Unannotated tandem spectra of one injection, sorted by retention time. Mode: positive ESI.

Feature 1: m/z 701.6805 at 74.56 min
mass/charge  rel_int
=========================
163.0827     56
177.0430     49
193.1477     51
205.1774     50
207.2406     67
219.1862     60
233.2098     78
247.2648     58
265.2487     67
275.2366     89
289.3557     104
293.2963     85
307.2798     94
323.3362     56
351.3593     54
363.4040     114
373.4156     392
391.4136     999
401.4237     567
419.4674     901
683.7625     161
684.6330     95

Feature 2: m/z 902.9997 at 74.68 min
mass/charge  rel_int
=========================
239.1992     39
337.1640     23
601.6201     26
602.9523     20
603.5939     462
605.6729     36
629.6679     29
647.6932     22
666.8071     100
843.7523     40
844.7413     24
868.0317     24
885.0706     266
885.9645     999

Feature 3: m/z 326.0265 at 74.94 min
mass/charge  rel_int
=========================
165.1733     22
183.0549     24
193.1031     23
197.0897     24
224.0798     33
228.1640     30
235.1776     44
249.1756     21
250.0978     26
251.2055     30
252.0595     72
263.1114     44
265.9712     999
267.0474     478
268.1072     21
284.1241     86
285.0250     28
289.2592     29
290.2643     106
307.2491     86
308.2990     449
309.2796     276

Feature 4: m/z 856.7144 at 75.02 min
mass/charge  rel_int
=========================
184.0071     999
574.6713     36
575.6356     29
592.5609     57
599.7318     28
673.7094     33
771.8903     21
795.0616     22
796.7291     64
838.1456     70
839.0101     125
839.8104     29

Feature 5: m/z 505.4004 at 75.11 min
mass/charge  rel_int
=========================
123.0084     64
265.2962     69
293.3060     106
298.2593     66
315.3616     46
324.3078     72
388.1270     49
393.3280     45
407.4423     98
419.5086     44
429.2493     51
433.4437     78
439.5026     56
445.4400     99
447.1741     51
461.3748     47
463.4922     151
469.5260     68
487.5134     999
488.5602     513
489.4509     127
497.1115     385

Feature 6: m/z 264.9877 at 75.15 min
mass/charge  rel_int
=========================
109.1014     24
111.1172     20
221.9930     90
222.9772     999
223.9784     841
224.9791     432
247.2430     40
247.9741     21
264.9869     758

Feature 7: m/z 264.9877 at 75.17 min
mass/charge  rel_int
=========================
123.1447     63
127.0012     43
137.0113     61
148.9770     96
151.1341     43
163.1896     34
165.1542     38
169.0489     34
177.1497     131
179.1949     62
205.0710     208
206.2554     32
207.1538     68
219.2117     78
223.2093     56
229.1689     81
233.1049     30
236.1560     34
246.2244     51
247.1712     999
248.1598     99
249.0058     46

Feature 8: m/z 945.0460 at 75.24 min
mass/charge  rel_int
=========================
225.2279     42
235.2588     22
370.4533     22
452.4367     23
557.6894     31
591.6746     37
599.8702     29
606.6995     26
619.7331     21
647.7507     23
783.8821     27
818.6970     41
885.6472     34
886.9282     32
899.1093     27
908.7219     23
909.8338     54
926.3147     73
927.1866     293
928.0648     999

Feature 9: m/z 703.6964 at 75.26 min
mass/charge  rel_int
=========================
169.2030     63
183.9312     999
253.1283     48
289.1527     64
307.3845     58
335.3433     69
339.2756     187
340.2828     177
351.4141     121
363.3439     75
364.2911     629
365.2242     544
392.4225     111
393.4614     82
419.4434     111
591.9818     46
643.4565     88
659.6354     54
675.7084     100
685.5894     739
686.6676     232
687.5246     62

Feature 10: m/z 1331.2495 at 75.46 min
mass/charge  rel_int
=========================
475.4425     310
574.0212     490
665.7881     999
694.6605     400
733.8452     521
748.9236     343
819.6050     382
892.0628     401
994.1425     422
997.1919     458
1009.2921    438
1144.5201    598
1187.6267    416
1213.2156    462
1229.4104    580
1271.3331    566
1273.3594    624
1294.7174    420
1296.5398    642
1312.6052    359
1313.3801    795
1314.2446    995

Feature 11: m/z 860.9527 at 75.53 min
mass/charge  rel_int
=========================
184.0735     96
185.0770     18
186.0784     6
272.2945     9
282.3158     31
296.3318     62
300.3264     252
324.3612     6
328.3579     20
338.3781     19
352.3944     42
356.3893     166
842.9424     53
860.9521     999

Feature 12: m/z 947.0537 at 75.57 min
mass/charge  rel_int
=========================
286.2858     36
321.6737     27
387.4526     28
390.2395     33
565.5981     46
577.5936     45
606.5247     48
647.6908     44
664.7806     39
673.6688     169
840.7018     44
842.8137     31
887.5645     42
888.8105     33
889.6848     60
892.7087     32
914.9985     60
928.0624     28
929.2751     184
930.0345     999
930.9893     49
937.5058     49

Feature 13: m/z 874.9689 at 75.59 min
mass/charge  rel_int
=========================
184.2068     90
311.3226     69
452.5501     59
575.6867     507
577.6193     125
590.9281     101
591.7747     62
601.6742     196
603.6161     328
618.8579     63
689.7907     259
745.2955     71
812.8868     91
814.9686     262
815.7674     59
816.8535     156
827.0525     97
839.3129     79
857.0543     603
857.9941     999
858.6272     64
867.1718     66

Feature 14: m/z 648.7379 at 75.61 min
mass/charge  rel_int
=========================
631.7037     999

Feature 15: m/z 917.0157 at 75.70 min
mass/charge  rel_int
=========================
309.3381     97
367.3650     95
594.7416     52
617.7270     110
633.4121     59
647.7437     61
679.7621     86
691.9355     40
701.2264     39
766.8994     50
782.7429     49
786.5623     50
831.8435     38
839.5686     46
856.9941     134
857.6799     70
859.0146     38
864.5765     44
881.7983     46
898.8957     586
900.0389     999
909.1054     61

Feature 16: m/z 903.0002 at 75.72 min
mass/charge  rel_int
=========================
184.1234     30
577.3657     27
579.4015     25
590.8049     98
591.7845     41
601.6557     69
603.6116     678
605.6302     42
619.4594     25
629.5711     23
631.8101     37
647.6943     63
666.6801     51
715.6014     26
719.7985     27
842.6101     40
843.7169     286
844.7870     175
856.9979     30
867.8699     58
885.0254     309
886.0371     999

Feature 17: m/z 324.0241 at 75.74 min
mass/charge  rel_int
=========================
123.1406     78
151.1086     43
156.0386     58
157.1593     45
178.1197     46
179.1308     39
179.9870     50
185.0366     50
193.1786     44
194.1335     41
239.0690     52
264.1367     999
265.0778     861
266.0772     413
267.3041     91
278.3116     87
280.2228     57
282.2165     86
296.2196     44
305.3420     450
306.2560     837
307.3064     338

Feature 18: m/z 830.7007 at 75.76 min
mass/charge  rel_int
=========================
183.9645     999
485.2549     27
647.6094     29
689.6312     101
770.4230     21
771.4510     126
812.8004     137
813.7872     48

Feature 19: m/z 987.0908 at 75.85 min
mass/charge  rel_int
=========================
365.0841     76
421.1801     82
473.4001     84
577.5078     160
588.5337     77
596.4111     113
603.6687     205
616.7842     74
634.1490     114
660.3086     97
783.5320     95
856.6614     90
880.8440     84
888.5709     100
895.7771     82
902.7955     117
945.7325     74
951.8054     74
967.0597     81
968.8939     425
970.0990     999
978.5637     118

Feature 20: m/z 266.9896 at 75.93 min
mass/charge  rel_int
=========================
121.1308     47
123.1185     167
133.0127     65
137.0608     96
139.0564     119
143.0434     67
165.0813     58
169.0493     403
171.0544     45
181.2055     63
193.1461     80
207.1222     186
209.0662     187
211.1295     76
221.2302     185
225.2075     63
231.1508     356
235.1909     39
239.1887     44
248.2727     134
249.1934     999
250.1826     116

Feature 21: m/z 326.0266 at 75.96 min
mass/charge  rel_int
=========================
122.0854     31
122.9638     34
138.0294     35
183.0918     91
209.0656     34
210.8321     58
215.9989     55
234.8952     39
238.1691     57
248.1386     39
251.0260     40
252.1756     90
265.9518     999
266.9682     605
268.2968     29
279.7642     29
284.1658     93
290.3043     79
291.1262     56
307.0978     62
308.2512     667
309.2101     228

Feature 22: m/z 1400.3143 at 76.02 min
mass/charge  rel_int
=========================
372.4057     237
421.3203     111
531.7615     117
546.4062     122
599.7749     110
620.8797     157
651.8340     107
723.8083     225
816.1620     172
863.4935     144
873.0671     132
951.8196     179
1228.0082    119
1273.0275    122
1279.5073    125
1299.4384    106
1325.9894    221
1341.1211    127
1366.8210    173
1382.9126    365
1383.5410    999
1391.5051    276

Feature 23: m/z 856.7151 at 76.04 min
mass/charge  rel_int
=========================
184.0117     999
474.4566     27
592.7243     22
599.7225     26
600.7133     38
796.9486     30
797.8552     100
820.6490     21
838.9461     146
840.1277     44

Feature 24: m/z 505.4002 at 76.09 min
mass/charge  rel_int
=========================
179.0910     83
209.1000     75
281.1409     92
283.2015     57
309.3629     59
336.1007     58
337.2305     58
349.2786     67
355.3510     65
391.3281     83
417.4515     176
421.0785     125
428.3236     58
445.4041     249
446.4445     141
447.4490     190
459.4403     123
469.4899     178
487.4016     999
488.3280     570
491.5585     66
497.1418     420

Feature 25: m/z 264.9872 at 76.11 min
mass/charge  rel_int
=========================
221.9930     81
222.9772     999
223.9784     825
224.9792     421
247.2432     41
247.9722     24
248.9736     21
264.9874     799

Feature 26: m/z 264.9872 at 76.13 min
mass/charge  rel_int
=========================
94.9924      67
109.0001     56
121.1180     52
123.0614     46
125.0520     36
137.0883     140
149.0660     86
151.1007     61
163.1384     48
177.1600     71
191.0113     82
205.0587     66
207.0520     65
209.1150     44
219.1948     39
221.1196     37
222.0893     41
223.1237     63
229.1263     78
237.2008     84
247.2328     999
248.1497     72

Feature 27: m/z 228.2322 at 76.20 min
mass/charge  rel_int
=========================
95.0748      105
111.1149     76
112.0805     110
114.1175     157
115.1524     66
124.1326     89
125.9889     83
128.0364     999
140.1414     116
168.1774     322
169.1166     141
170.1414     497
175.2044     74
182.1916     70
183.1202     72
185.2402     74
186.1251     249
187.1432     227
192.2447     318
193.1808     245
210.2648     810
211.2615     724

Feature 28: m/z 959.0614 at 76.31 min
mass/charge  rel_int
=========================
90.9835      15
139.9297     18
189.2303     17
210.7862     20
277.3445     15
352.3933     106
507.5641     15
632.7063     47
646.7234     506
647.7252     150
650.7195     44
896.6098     17
941.0515     202
942.0576     107
959.0617     999

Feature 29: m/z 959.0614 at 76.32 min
mass/charge  rel_int
=========================
309.3211     51
577.7409     45
603.6755     92
629.6368     50
631.7051     124
646.7947     166
647.8617     279
659.8013     180
666.1877     42
748.7064     49
835.6290     91
873.7227     58
901.1949     77
932.3169     50
941.0380     659
942.1304     999

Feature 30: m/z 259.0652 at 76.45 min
mass/charge  rel_int
=========================
112.8540     40
114.9135     73
116.9680     55
156.9609     70
160.0889     40
209.1300     43
217.0173     106
225.9361     39
254.7672     39
259.0660     999

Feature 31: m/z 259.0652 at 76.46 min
mass/charge  rel_int
=========================
107.1144     59
115.0365     87
129.0970     43
147.0550     88
152.0293     98
157.0353     85
159.0678     83
165.1455     53
173.1702     107
175.0953     179
183.0401     80
185.2160     59
187.1856     52
199.1029     87
200.2169     64
213.0148     46
215.1360     41
216.0619     49
224.1840     204
231.0880     40
241.1912     999
242.1370     123

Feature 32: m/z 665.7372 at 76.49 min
mass/charge  rel_int
=========================
552.5241     73
553.4500     106
577.7833     24
595.7866     30
605.6173     23
606.7222     27
608.4476     266
609.4836     999
610.5321     57
630.7454     25
646.9828     152
647.8680     507
648.8806     136
657.1279     23

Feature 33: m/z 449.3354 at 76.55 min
mass/charge  rel_int
=========================
141.0327     471
142.1310     360
267.2343     134
289.2754     178
290.1726     570
291.2542     458
308.2843     226
309.2472     157
317.2994     74
364.8541     89
387.2332     113
389.3170     210
390.2544     190
391.3694     271
393.2759     117
405.3263     82
413.4883     254
420.0377     85
431.3636     999
432.4001     275
433.2349     103
440.2405     113

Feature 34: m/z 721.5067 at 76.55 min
mass/charge  rel_int
=========================
184.0736     999
185.0775     103
230.7337     34
301.9697     34
303.6788     40
337.2116     29
345.7231     38
357.3892     58
390.1442     34
392.1732     35
464.4030     33
632.1343     37
659.4871     37

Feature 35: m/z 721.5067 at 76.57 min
mass/charge  rel_int
=========================
183.9314     632
185.0983     191
356.3391     999
357.4034     330
360.2690     168
535.4423     113
536.4177     146
580.5875     187
595.9785     125
597.7072     166
604.7634     124
647.2642     183
659.7365     183
661.5163     394
677.7476     129
685.6960     158
689.6828     139
691.3672     134
702.9473     115
703.7289     812
704.6852     400
705.5953     231

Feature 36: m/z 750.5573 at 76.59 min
mass/charge  rel_int
=========================
184.0611     29
359.3821     36
361.3538     117
364.2939     999
365.3748     29
387.3316     430
390.3614     624
392.3551     210
393.1403     35
535.3636     41
537.8223     50
577.8342     29
609.6398     175
626.6827     28
665.4713     32
692.7283     87
707.6301     159
708.8253     65
714.8429     30
715.7931     41
732.5988     365
733.8710     74

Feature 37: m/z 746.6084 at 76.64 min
mass/charge  rel_int
=========================
183.9937     999
547.4745     27
605.6254     741
687.1089     46
703.5414     280
704.5179     66
710.7222     38
728.8291     90
729.6722     103
738.0150     21

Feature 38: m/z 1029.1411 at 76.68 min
mass/charge  rel_int
=========================
249.2180     53
255.2826     65
267.2483     71
631.7496     69
687.6960     126
764.7647     47
835.0735     63
860.7776     56
866.8445     76
874.8014     93
897.2344     69
940.9120     75
942.1176     47
944.7184     57
967.2603     76
969.0724     75
969.9752     49
971.3123     115
984.7562     48
1011.1660    407
1012.2306    999
1013.0834    54

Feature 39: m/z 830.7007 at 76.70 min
mass/charge  rel_int
=========================
184.0146     999
689.8268     105
754.9924     22
771.6146     37
772.7225     31
795.8036     22
812.8386     136
813.6219     43

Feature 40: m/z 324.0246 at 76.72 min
mass/charge  rel_int
=========================
139.0374     57
151.0662     118
180.1077     60
181.1393     75
197.1953     49
235.1761     67
250.1136     125
263.1890     147
264.0654     717
264.9742     999
266.0681     132
267.1378     54
278.2092     80
279.2015     122
281.1709     77
282.3102     185
283.0830     74
294.2546     46
302.0150     43
305.2715     140
306.2129     862
307.1348     297

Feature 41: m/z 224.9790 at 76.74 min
mass/charge  rel_int
=========================
97.1001      27
105.1003     36
109.0520     66
123.0105     154
124.0609     33
137.0182     38
140.1741     64
141.1370     25
151.1912     115
165.1805     102
166.1259     25
167.1309     85
168.1720     135
168.8557     55
179.1999     121
182.2160     53
183.1063     150
184.0402     76
197.2277     83
206.0934     39
207.2359     999
208.1388     284

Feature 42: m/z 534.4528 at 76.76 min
mass/charge  rel_int
=========================
157.0360     64
306.3318     66
312.2166     62
324.2744     118
350.8725     94
358.2550     54
400.3503     84
448.4614     56
449.9927     80
459.1733     69
460.4078     118
473.4993     101
474.4811     282
475.3458     183
476.7171     131
477.5019     69
489.3184     58
498.5883     103
499.5073     70
516.5059     645
517.5654     999
525.7698     96

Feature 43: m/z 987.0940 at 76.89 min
mass/charge  rel_int
=========================
298.2592     101
571.4645     182
589.3430     79
602.6170     214
603.5979     336
677.6317     90
704.6946     175
710.4254     82
783.6727     123
784.7585     165
838.2776     84
847.5427     90
895.5558     99
897.6797     76
899.0002     121
927.9014     130
928.5999     81
952.0170     80
959.5489     125
963.0992     102
968.9134     466
970.0320     999

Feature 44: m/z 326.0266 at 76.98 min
mass/charge  rel_int
=========================
153.0956     31
238.2014     39
251.0665     43
254.2664     28
264.1729     26
265.2490     74
266.0632     999
267.0293     483
268.0523     80
279.2837     24
280.3447     50
282.1533     31
284.2823     44
289.2724     26
290.2845     28
291.3184     68
297.7095     38
298.3284     25
307.2511     112
308.2408     453
309.2996     95
318.1849     29

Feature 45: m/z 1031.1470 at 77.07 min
mass/charge  rel_int
=========================
428.1459     68
645.8812     79
654.5409     96
699.8348     91
745.6116     91
803.7991     92
827.7307     70
849.6121     88
880.9442     72
912.7249     92
915.7953     72
930.6484     77
946.6741     140
949.2101     78
973.4713     92
984.9795     99
993.3914     74
994.3712     110
995.5704     97
1013.0055    264
1014.0673    999
1031.1582    704

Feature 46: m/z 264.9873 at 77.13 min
mass/charge  rel_int
=========================
221.9931     92
222.9772     999
223.9784     820
224.9792     350
247.2430     33
247.9733     27
264.9873     792

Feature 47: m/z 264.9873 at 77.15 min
mass/charge  rel_int
=========================
95.0379      55
109.0942     78
111.1448     52
123.0583     42
135.0680     75
137.1325     77
148.9659     72
151.1053     50
165.1228     70
169.1210     58
191.1490     151
205.1100     131
207.0774     64
209.1341     41
219.1293     46
221.2415     58
222.1045     42
223.0231     55
229.1392     110
236.2605     45
247.2061     999
248.1784     65

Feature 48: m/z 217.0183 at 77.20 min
mass/charge  rel_int
=========================
59.0636      21
84.9699      27
109.0536     30
111.0898     35
114.0822     28
115.0930     68
129.1523     28
133.0051     26
135.1115     45
147.1632     38
154.9903     638
157.0323     652
158.0505     328
161.1244     149
171.0309     52
173.0945     908
175.0599     210
183.0036     26
189.0987     87
199.0611     999
200.1817     58

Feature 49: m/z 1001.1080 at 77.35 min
mass/charge  rel_int
=========================
460.7679     160
553.4626     141
630.8017     124
633.8240     128
708.6416     120
752.9994     122
783.3882     102
788.6262     110
812.6572     128
816.1335     144
838.9577     172
869.8817     221
896.6320     102
933.0922     102
937.6874     106
941.1085     614
942.0099     639
947.8042     98
956.8638     120
972.8498     139
983.2074     212
983.9950     999

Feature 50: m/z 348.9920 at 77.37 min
mass/charge  rel_int
=========================
83.1022      81
123.1302     118
149.1503     120
151.8134     104
153.1446     99
155.1157     74
161.0315     87
173.1530     119
191.0860     95
235.1382     101
249.2025     85
265.0675     82
273.1098     96
289.1937     543
291.2231     216
293.2547     78
305.2677     254
308.3034     183
313.1307     308
314.1742     86
331.2188     999
347.2916     74

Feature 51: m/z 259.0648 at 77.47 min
mass/charge  rel_int
=========================
100.0844     177
107.9441     78
129.0124     88
133.0957     123
134.0288     74
140.0192     53
141.1694     74
149.0684     193
155.0543     49
163.1136     85
175.1518     39
177.0942     119
199.1638     374
200.1263     165
201.2589     91
203.1995     203
217.1400     302
219.0961     82
227.1759     98
231.1844     88
241.1614     999
242.0649     390

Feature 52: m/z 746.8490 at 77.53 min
mass/charge  rel_int
=========================
184.0737     157
746.8477     999

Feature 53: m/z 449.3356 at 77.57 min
mass/charge  rel_int
=========================
85.0984      95
99.0829      103
141.0427     264
142.1311     302
143.1124     83
233.0850     79
289.2338     271
290.2867     330
291.1415     444
293.2844     64
308.2690     282
309.2932     134
367.3250     64
389.1790     434
390.2196     179
391.1965     206
392.2411     77
403.4053     70
406.4159     91
408.3288     65
431.3990     999
432.3020     242

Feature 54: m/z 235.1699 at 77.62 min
mass/charge  rel_int
=========================
122.0001     25
123.0691     65
125.1308     33
137.1184     35
149.0760     86
151.1290     46
153.1527     40
157.1199     23
173.0842     24
175.1329     196
176.0901     47
177.0421     37
179.1859     148
189.1695     46
192.9732     999
194.0123     82
203.2230     38
207.1779     50
209.1234     24
217.1063     683
218.1276     134
218.9955     36

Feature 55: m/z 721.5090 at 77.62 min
mass/charge  rel_int
=========================
159.8707     41
184.0737     999
185.0773     86
205.9574     43
207.2179     41
338.3775     302
339.3826     57
352.3949     62
415.7536     40
476.5007     42
482.9256     40
542.1489     38
543.1172     40
566.6196     96
567.6303     127
576.6509     66
577.6461     46
630.1462     40
632.7075     63
633.7031     56
652.7571     44
664.6311     42

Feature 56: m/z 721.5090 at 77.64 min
mass/charge  rel_int
=========================
183.9112     677
296.3297     154
338.3807     635
478.4926     116
501.5375     102
562.5926     102
566.8231     768
567.6968     999
576.7250     248
577.8800     235
580.7565     243
591.7354     105
598.7002     155
632.8264     239
633.8824     473
661.6584     392
663.3942     110
664.6146     149
702.8459     264
703.7814     719
704.8952     324
705.7401     163

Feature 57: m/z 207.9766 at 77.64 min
mass/charge  rel_int
=========================
107.0582     11
128.1128     10
148.1143     13
151.1234     17
166.0867     34
174.9762     10
190.1210     27
207.9764     999

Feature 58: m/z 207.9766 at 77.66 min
mass/charge  rel_int
=========================
81.0849      62
85.1122      59
102.0527     209
113.1510     156
115.9544     310
124.1387     277
135.1561     218
136.1148     63
138.0051     95
139.1194     166
148.0219     512
151.1000     259
152.0726     301
163.1204     434
165.0778     388
166.1546     404
167.0677     346
189.2160     126
190.1237     999
191.2028     608
193.0106     86
203.0791     317

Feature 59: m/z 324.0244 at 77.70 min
mass/charge  rel_int
=========================
179.0546     38
180.0255     55
194.1740     31
201.0780     41
236.1676     34
239.1540     75
243.1747     64
263.2628     145
264.1623     841
265.0303     999
266.1331     229
267.1734     52
268.3112     39
280.8892     44
282.9579     52
288.2279     77
289.1623     48
296.1481     54
301.1586     39
305.3579     245
306.2784     940
307.2451     347

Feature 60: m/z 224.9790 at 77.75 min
mass/charge  rel_int
=========================
99.0577      46
111.1203     39
113.1086     28
124.0843     51
126.1376     24
137.1439     153
139.1558     29
151.0906     163
163.0951     31
165.0560     161
166.1019     37
167.0164     56
168.1693     113
175.0961     32
178.9947     214
180.1389     25
183.0872     164
183.9927     64
189.2132     134
197.1475     107
207.1753     999
208.1236     205

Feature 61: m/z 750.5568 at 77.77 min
mass/charge  rel_int
=========================
183.9958     40
359.3825     50
361.2836     83
364.2271     999
365.2983     74
387.2617     493
390.3427     653
392.3242     149
450.3978     39
549.6330     113
576.8802     48
577.7326     119
597.6159     37
609.6708     94
626.7809     45
665.1179     73
690.8802     61
692.9113     53
707.6440     258
732.0328     37
732.6915     344
733.6584     55

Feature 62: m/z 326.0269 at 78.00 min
mass/charge  rel_int
=========================
83.0564      26
127.1050     27
138.0483     24
147.1236     24
165.0446     31
194.1098     21
222.1565     30
223.1567     48
250.2270     21
251.2103     50
256.2505     38
265.9756     999
266.9692     494
268.0412     75
280.2424     45
282.9933     57
284.2808     28
290.2839     43
298.2357     37
308.2580     364
309.2571     111

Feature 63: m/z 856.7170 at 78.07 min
mass/charge  rel_int
=========================
184.0217     999
459.2551     23
573.3992     41
599.5650     28
600.5334     56
769.6274     44
771.5778     36
796.6039     85
797.7487     257
798.8151     20
813.6342     34
838.9274     98
839.6754     39

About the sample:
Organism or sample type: Homo sapiens
Mass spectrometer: LTQ Orbitrap Velos
Material: Calu-3 2B4 cells
Method: lipidomics, positive mode
Treatment: MERS-CoV delta16 mutant infection
Time: 0 hours
Title: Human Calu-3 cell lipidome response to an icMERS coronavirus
